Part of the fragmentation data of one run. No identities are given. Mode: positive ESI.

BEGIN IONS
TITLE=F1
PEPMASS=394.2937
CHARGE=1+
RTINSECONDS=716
95.1324 6
114.1555 19
115.0594 8
149.0915 73
150.0174 100
151.0855 95
152.0807 29
154.0078 2
168.0572 33
169.0953 41
170.1356 12
188.0406 5
216.1885 2
222.0471 33
237.2257 2
252.2551 7
261.1276 3
262.0830 2
263.2924 9
264.2831 4
275.2621 4
280.3228 25
281.1913 71
282.2902 50
312.8302 2
319.3728 6
328.3698 4
340.2423 3
350.3387 7
352.1877 4
358.3913 5
360.4456 3
363.3454 3
366.2636 6
376.3364 40
378.9715 4
END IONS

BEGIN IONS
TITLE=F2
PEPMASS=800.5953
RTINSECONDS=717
308.2303 11
409.2404 28
414.4226 21
442.3127 11
511.3771 21
512.3098 18
527.3628 14
545.5536 19
546.3716 30
598.4438 14
605.6487 18
615.6751 29
633.5595 30
651.5018 19
653.5010 23
657.4488 12
663.3856 20
668.7374 23
681.3071 21
687.9805 25
694.2733 13
695.2532 32
701.4008 14
705.0857 11
715.4334 27
718.4485 24
732.9053 12
740.7614 57
741.6858 38
742.6265 19
743.7134 11
756.2692 26
757.8510 31
770.7242 14
781.6612 17
782.7471 100
END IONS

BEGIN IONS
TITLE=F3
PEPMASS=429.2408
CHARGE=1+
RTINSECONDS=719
114.1274 30
128.9549 32
133.8970 34
250.9063 30
261.1671 31
324.1309 30
359.0286 100
377.3230 31
END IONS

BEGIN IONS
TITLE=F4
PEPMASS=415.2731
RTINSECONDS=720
171.0056 3
172.0087 3
172.1162 1
173.0121 1
189.0163 6
190.0196 4
191.0219 1
301.1418 13
302.1451 30
303.1477 16
415.2721 100
END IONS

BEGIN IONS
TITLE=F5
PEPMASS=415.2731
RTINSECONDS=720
170.9767 4
172.0023 3
189.0190 4
189.9753 3
301.1181 49
302.1288 100
303.1370 26
397.2607 4
END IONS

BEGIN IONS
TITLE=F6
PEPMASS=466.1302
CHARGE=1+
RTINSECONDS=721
105.1101 3
167.9781 4
199.1695 3
217.1333 3
238.2128 3
256.2810 4
265.2541 2
270.0646 6
281.2741 3
299.2026 7
317.3814 3
328.3135 3
331.2937 5
340.3664 5
341.1921 3
343.4008 4
345.3524 3
360.4431 8
361.2629 29
362.0859 100
368.3894 4
372.9598 6
379.0811 2
381.3664 3
381.9927 2
383.8446 5
396.4807 2
397.3974 4
402.7936 3
405.2218 2
406.3907 5
407.4306 3
415.4706 3
430.3841 3
448.3359 37
449.3013 10
END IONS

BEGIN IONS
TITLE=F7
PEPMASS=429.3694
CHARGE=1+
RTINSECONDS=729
149.1494 4
197.1437 7
213.1651 5
217.1286 4
241.2895 4
277.1848 8
279.0883 4
281.1591 4
295.3079 6
297.1257 18
303.0857 4
309.2019 7
313.2626 9
324.0407 3
327.1948 5
330.3669 11
341.0556 100
342.0323 10
344.8920 7
346.1767 8
347.2904 5
359.3042 6
363.3241 8
369.1934 5
371.1883 5
383.3246 4
385.3407 4
386.0763 7
387.2006 11
393.3347 5
394.7063 7
397.6729 6
401.4170 15
410.7265 10
411.3541 72
412.2913 9
END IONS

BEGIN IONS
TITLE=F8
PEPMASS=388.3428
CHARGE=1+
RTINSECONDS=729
98.0978 59
102.1286 53
102.9249 49
200.2351 60
225.0834 52
238.1767 100
287.0388 54
289.9969 59
363.3903 61
END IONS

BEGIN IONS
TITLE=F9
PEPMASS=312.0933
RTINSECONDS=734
166.9855 1
167.9940 19
199.9661 6
312.0916 100
END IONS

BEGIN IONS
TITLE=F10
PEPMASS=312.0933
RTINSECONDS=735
107.1169 4
111.1237 9
121.0603 7
124.0584 2
137.1659 4
139.0943 2
150.1280 4
167.1248 6
168.0184 100
172.1700 5
185.0973 4
200.0048 21
219.2494 8
229.2686 3
241.2579 5
243.2594 3
252.2734 4
269.0671 14
270.2438 4
271.0346 3
282.3269 28
284.1620 4
294.3149 28
295.3171 10
END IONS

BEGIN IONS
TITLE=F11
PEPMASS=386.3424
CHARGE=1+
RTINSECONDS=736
95.1201 34
105.0361 6
111.0896 13
165.2007 13
179.2255 24
190.2124 12
195.1435 6
205.1247 8
248.2938 20
249.2287 16
253.2595 5
254.2311 12
259.1677 67
262.2287 11
263.2189 16
266.2477 12
271.1209 7
277.7537 13
290.1545 11
298.6841 26
302.3542 8
320.3144 8
325.4031 22
329.3258 12
332.7898 9
337.3903 7
340.2718 9
344.4037 20
350.2126 14
358.3698 23
368.3359 100
369.2531 57
END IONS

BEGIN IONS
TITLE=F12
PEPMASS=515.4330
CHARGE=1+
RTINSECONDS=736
92.9102 39
125.9926 39
165.9736 37
170.1919 36
183.2182 40
206.2056 37
211.8756 38
274.9264 40
280.2863 42
316.2252 100
317.2143 93
324.0001 43
327.2219 43
349.2760 69
357.1444 78
421.3583 41
446.1451 45
485.4943 44
END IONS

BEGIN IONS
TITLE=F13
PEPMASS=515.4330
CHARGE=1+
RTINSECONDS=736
119.0764 9
199.1925 6
242.2556 6
297.3321 6
316.2453 42
317.3280 48
319.2974 8
333.3883 6
343.2453 8
348.3503 24
353.2987 6
357.0238 12
368.3488 100
369.3311 11
383.1019 6
397.4014 14
409.4054 13
415.3035 11
427.3817 6
428.3658 11
433.2602 21
434.3617 7
437.2199 6
449.3586 13
455.2881 21
456.4578 14
457.4064 56
458.8151 11
459.4261 11
469.5547 10
473.0970 10
479.3143 20
483.2682 32
496.4084 45
497.4246 84
498.5489 33
END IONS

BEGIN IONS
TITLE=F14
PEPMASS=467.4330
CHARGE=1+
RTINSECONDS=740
174.1103 6
181.0908 8
195.1880 7
197.1785 8
213.2139 10
215.2071 12
243.2007 10
273.2368 15
277.3127 8
287.0938 7
299.2832 8
300.2765 10
311.1660 15
317.3750 9
321.2868 6
332.2780 27
339.3155 17
343.3802 18
362.1653 19
362.8363 6
364.2026 30
366.2314 11
382.7538 9
385.1734 22
393.4533 7
395.7203 8
397.2354 7
406.7582 8
407.4767 23
423.1169 26
431.4485 10
439.4237 15
447.0558 13
449.3660 100
450.4309 45
458.9445 12
END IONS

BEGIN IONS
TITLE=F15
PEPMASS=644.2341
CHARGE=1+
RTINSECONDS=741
105.0700 7
136.0214 3
299.1423 3
301.1595 6
317.0997 4
331.1154 6
332.1238 17
361.0578 3
362.0670 14
376.0829 17
434.1553 3
452.1114 3
466.1304 100
467.1383 24
644.2267 2
END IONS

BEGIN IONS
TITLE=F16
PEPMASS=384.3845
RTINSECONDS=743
318.2300 1
384.3842 100
END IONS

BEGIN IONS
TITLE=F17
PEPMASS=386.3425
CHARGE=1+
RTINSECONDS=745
90.1108 2
95.0864 3
100.0766 6
123.1033 9
129.0427 2
136.9283 5
146.1665 2
148.0631 4
149.1606 3
161.1544 4
175.2056 6
179.2292 8
197.0940 3
217.0987 5
218.9252 4
234.1979 3
253.9042 2
259.2744 11
261.2881 14
266.3286 5
281.2592 5
285.2625 4
288.2293 5
300.9355 2
304.2835 100
305.2762 23
312.2977 3
314.2905 3
324.3483 8
328.0772 3
344.2972 12
354.3587 4
368.4071 28
369.3480 4
377.9035 9
382.1198 3
END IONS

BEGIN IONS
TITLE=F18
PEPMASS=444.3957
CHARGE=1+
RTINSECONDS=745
95.0588 70
187.8417 77
228.2390 87
306.3337 81
307.3072 80
323.9886 87
324.2308 82
426.3757 100
444.3914 92
END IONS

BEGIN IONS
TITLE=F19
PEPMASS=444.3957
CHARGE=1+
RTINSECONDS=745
168.1465 7
225.2611 10
236.2415 7
238.1900 6
257.1434 8
258.1391 9
272.0815 6
277.2941 16
287.2578 7
304.2553 12
338.7453 8
348.3186 9
353.2578 9
355.1681 9
361.3516 24
362.3231 8
363.0624 7
369.0620 9
374.4321 6
377.2151 7
378.4054 6
380.3757 6
384.3329 11
386.4335 43
388.4370 7
402.7359 8
406.4485 9
407.3218 8
408.3938 12
415.4203 7
416.5037 9
425.3884 35
426.3804 100
427.3595 92
428.0096 7
432.0938 7
END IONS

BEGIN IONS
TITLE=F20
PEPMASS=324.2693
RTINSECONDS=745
114.1315 1
138.9735 1
161.0357 1
283.7020 1
324.2692 100
END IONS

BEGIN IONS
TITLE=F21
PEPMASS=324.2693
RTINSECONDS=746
87.9193 20
100.0809 11
131.1337 29
135.1092 37
142.1738 13
163.1643 49
181.0355 4
182.1470 16
184.1690 25
196.9065 31
209.2107 25
214.1776 5
224.2831 27
236.0537 28
240.2724 23
242.0927 32
253.1535 54
254.0970 17
268.1810 17
278.2106 59
289.2090 50
296.3591 16
306.3787 100
315.1200 19
END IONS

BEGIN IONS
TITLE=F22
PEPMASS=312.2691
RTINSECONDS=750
167.9945 1
312.2702 100
END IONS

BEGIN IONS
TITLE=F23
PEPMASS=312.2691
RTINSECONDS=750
93.0091 2
111.1150 9
122.1012 7
135.1683 45
144.0930 9
151.1138 28
157.1901 4
163.1862 17
164.2100 15
172.1418 15
177.1161 12
183.1909 19
188.1792 7
210.2341 19
212.1766 11
219.2042 11
220.2545 4
225.2604 21
238.7566 33
247.3030 40
252.2301 27
255.0238 24
267.1879 4
269.2867 42
270.2855 29
277.1947 26
282.3069 72
284.1771 6
294.3656 100
306.1556 27
END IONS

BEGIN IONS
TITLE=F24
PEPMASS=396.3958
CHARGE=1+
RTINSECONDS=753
107.8800 61
126.1392 62
133.1642 58
141.8721 61
225.0245 68
314.7780 58
323.9809 61
354.3044 100
396.3900 58
END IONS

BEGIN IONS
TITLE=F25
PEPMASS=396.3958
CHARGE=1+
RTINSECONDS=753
131.0959 16
134.0958 6
145.1578 6
151.1980 13
152.0693 7
161.2078 7
193.2059 29
197.0804 12
199.2365 11
224.1892 12
250.2798 6
255.2151 15
258.2156 11
264.2543 9
265.1124 10
268.3267 6
272.2181 6
275.1844 6
297.3294 6
301.2737 10
311.1895 21
323.4011 8
328.3534 6
329.2733 16
330.2024 27
339.2253 6
340.3539 6
343.4132 5
354.3082 10
360.4032 5
362.4072 13
364.1638 10
368.3528 7
378.4475 100
379.4384 80
387.8942 17
END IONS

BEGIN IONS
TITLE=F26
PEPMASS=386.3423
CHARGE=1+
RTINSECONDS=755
81.0619 5
83.1125 6
95.1171 29
109.1272 19
111.1061 6
121.1077 4
123.0845 32
125.1281 8
135.1117 13
149.0367 6
151.1829 22
163.1282 21
165.2139 15
175.0914 6
177.1572 15
189.2019 7
194.1214 4
203.2196 10
205.2119 21
206.0927 5
227.2772 9
236.2615 9
245.1104 5
259.2692 81
261.2735 59
269.3122 12
304.3104 100
312.1490 12
314.3801 8
328.0476 5
344.3770 14
354.4011 15
358.3244 8
368.3142 43
369.3896 16
370.3559 9
END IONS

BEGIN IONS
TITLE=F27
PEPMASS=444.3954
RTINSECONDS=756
166.1528 5
168.0789 12
213.0741 8
229.0821 7
239.2115 5
251.2291 5
267.9139 5
270.3229 5
278.0054 25
301.1728 8
304.3646 5
310.1082 6
316.1886 10
328.2914 6
332.3661 10
340.3926 9
345.2392 5
347.2921 5
359.3138 9
360.2111 8
361.3265 7
375.1883 10
381.3993 5
383.3973 14
384.3092 14
393.3716 5
400.4037 13
402.4681 13
403.3396 5
408.3907 8
411.2900 11
414.1819 7
416.3810 25
425.4040 39
426.3757 100
427.3498 66
END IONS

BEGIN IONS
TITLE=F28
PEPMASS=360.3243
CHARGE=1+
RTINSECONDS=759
341.3610 2
360.3232 100
END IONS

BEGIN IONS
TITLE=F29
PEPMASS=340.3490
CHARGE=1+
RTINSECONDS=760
256.2646 35
257.2679 100
258.2708 13
340.3516 95
END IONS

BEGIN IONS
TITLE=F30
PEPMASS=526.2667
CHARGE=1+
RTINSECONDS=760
181.9124 19
199.9274 2
283.2475 94
287.9766 100
439.3798 2
507.3979 2
509.4820 3
END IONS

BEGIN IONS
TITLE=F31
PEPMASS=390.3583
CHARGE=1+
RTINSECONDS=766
90.9233 85
106.9952 75
126.8395 79
197.8466 88
198.1535 84
266.2823 84
282.9383 91
316.9720 84
342.1377 85
373.3218 100
END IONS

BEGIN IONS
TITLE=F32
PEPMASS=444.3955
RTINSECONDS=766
177.1812 10
195.1245 9
218.1391 11
242.1758 8
245.9849 8
256.2339 8
285.2048 11
296.2371 16
304.9583 12
305.9023 8
307.3107 16
309.2732 12
311.3500 14
325.3558 9
332.1539 11
345.3349 16
346.3636 24
348.2677 10
350.3424 11
357.2449 12
359.3192 31
363.1492 10
386.3858 79
387.3840 8
397.3870 7
398.4812 9
402.4143 12
406.3356 14
408.3959 16
411.4251 9
416.3463 15
425.3362 90
426.5183 79
427.4352 100
429.8205 8
432.1374 9
END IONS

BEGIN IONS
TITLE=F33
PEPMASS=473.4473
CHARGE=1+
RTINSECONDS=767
171.2148 2
215.2143 4
264.2681 2
295.2824 5
304.2331 6
306.3064 43
307.3130 12
311.3376 9
315.2814 5
326.2426 2
331.1171 4
341.1150 2
343.3184 4
345.3958 4
347.2239 2
353.3291 4
361.2235 18
368.3336 4
375.0297 6
377.1543 4
378.1628 3
391.2942 22
400.4730 2
405.4223 2
413.2621 18
415.3091 28
416.1944 5
417.2794 100
418.0210 2
427.4525 2
431.2547 8
441.4210 4
455.3732 31
456.3533 16
460.1205 2
466.1145 2
END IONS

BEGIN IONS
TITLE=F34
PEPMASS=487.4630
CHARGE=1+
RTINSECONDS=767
167.0714 11
211.2444 8
219.2321 10
249.2880 10
265.1913 8
271.2335 12
289.3018 32
297.2444 15
320.3084 85
321.3582 50
326.1418 14
350.3312 8
353.3288 11
365.3910 8
369.1681 13
380.3803 9
381.4188 9
386.4225 10
391.3474 8
397.3737 9
399.3723 9
403.1954 8
405.1015 41
413.3853 15
420.1862 15
423.3801 8
425.4996 18
427.4452 34
441.4095 30
445.2329 8
446.4771 11
450.3505 13
452.3817 11
457.3917 13
469.4612 100
470.4580 30
END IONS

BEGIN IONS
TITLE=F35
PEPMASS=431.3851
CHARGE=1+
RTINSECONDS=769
123.1183 7
133.1190 9
183.1775 12
186.1681 9
189.1377 8
201.1772 10
223.1220 17
227.2631 7
231.2124 8
233.2226 11
259.2475 7
264.2806 18
265.1809 6
285.2498 11
296.1402 7
305.3354 8
311.3497 19
318.2310 9
319.1719 18
321.1951 8
323.2396 6
333.1053 20
339.2221 8
343.0634 25
347.3276 7
365.3109 7
371.2170 19
373.2523 12
385.3569 13
392.8134 10
394.3521 6
395.4807 7
403.3830 11
412.4254 14
413.2894 100
414.3308 19
END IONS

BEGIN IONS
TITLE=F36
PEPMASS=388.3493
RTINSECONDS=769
213.2363 1
229.9858 1
344.7676 1
388.3489 100
END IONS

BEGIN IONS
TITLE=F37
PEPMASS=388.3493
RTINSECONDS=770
91.0213 4
128.0224 3
137.0307 3
144.9624 4
168.1176 6
186.2174 4
190.1340 5
222.1369 4
236.2103 3
238.1455 3
258.2838 10
260.2336 5
262.2980 4
266.1448 3
269.2781 4
276.3396 7
278.1533 3
284.2386 3
287.3134 4
289.2636 3
292.2215 6
294.2573 3
299.2261 3
304.3419 17
305.3088 64
306.3120 20
307.2874 4
321.2530 3
326.2139 3
328.3212 5
329.3967 4
342.3816 8
346.3037 13
370.4174 28
371.3119 100
372.7876 6
END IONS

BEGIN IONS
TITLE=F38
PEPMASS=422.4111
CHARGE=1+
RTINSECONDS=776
105.1457 55
106.0653 100
136.1610 89
186.8633 67
195.7755 64
360.2427 59
END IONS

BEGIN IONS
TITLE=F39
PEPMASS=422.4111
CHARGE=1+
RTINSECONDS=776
106.0978 12
113.0647 5
127.1190 4
155.0409 8
160.8627 5
184.1965 6
194.1133 3
212.2130 10
217.0916 5
224.2099 18
240.2216 7
254.2476 4
259.0853 21
284.3450 11
298.1870 7
308.2705 5
310.2733 27
320.2404 7
321.2061 19
322.3946 13
326.9611 13
334.2015 5
338.4006 31
339.4205 23
346.3129 9
357.4162 12
361.3117 10
362.2681 50
363.0751 6
366.3396 18
377.4369 4
378.3261 4
386.2756 27
403.8914 68
405.4429 100
406.2606 13
END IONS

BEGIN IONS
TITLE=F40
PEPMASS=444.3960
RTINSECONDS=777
95.0661 6
100.1076 8
143.1165 8
175.1650 8
217.1903 5
229.0233 5
233.1160 28
234.1622 32
242.1485 5
247.2063 7
267.2860 8
277.2317 16
283.3025 15
289.1952 9
309.2647 8
339.3636 8
340.4092 42
346.3483 6
355.3568 5
359.3548 18
372.2609 9
377.1366 10
382.3272 5
385.1761 8
386.2908 30
387.2051 7
402.3593 12
408.3782 8
409.1031 5
412.2557 18
416.2669 13
425.4189 33
426.3673 90
427.3409 100
430.3391 6
432.1475 7
END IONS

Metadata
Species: Homo sapiens
Mass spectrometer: LTQ Orbitrap Velos
Strain: HEK293T
Treatment: viral protein orf9b plasmid
Time: 48 h
Material: cells
Title: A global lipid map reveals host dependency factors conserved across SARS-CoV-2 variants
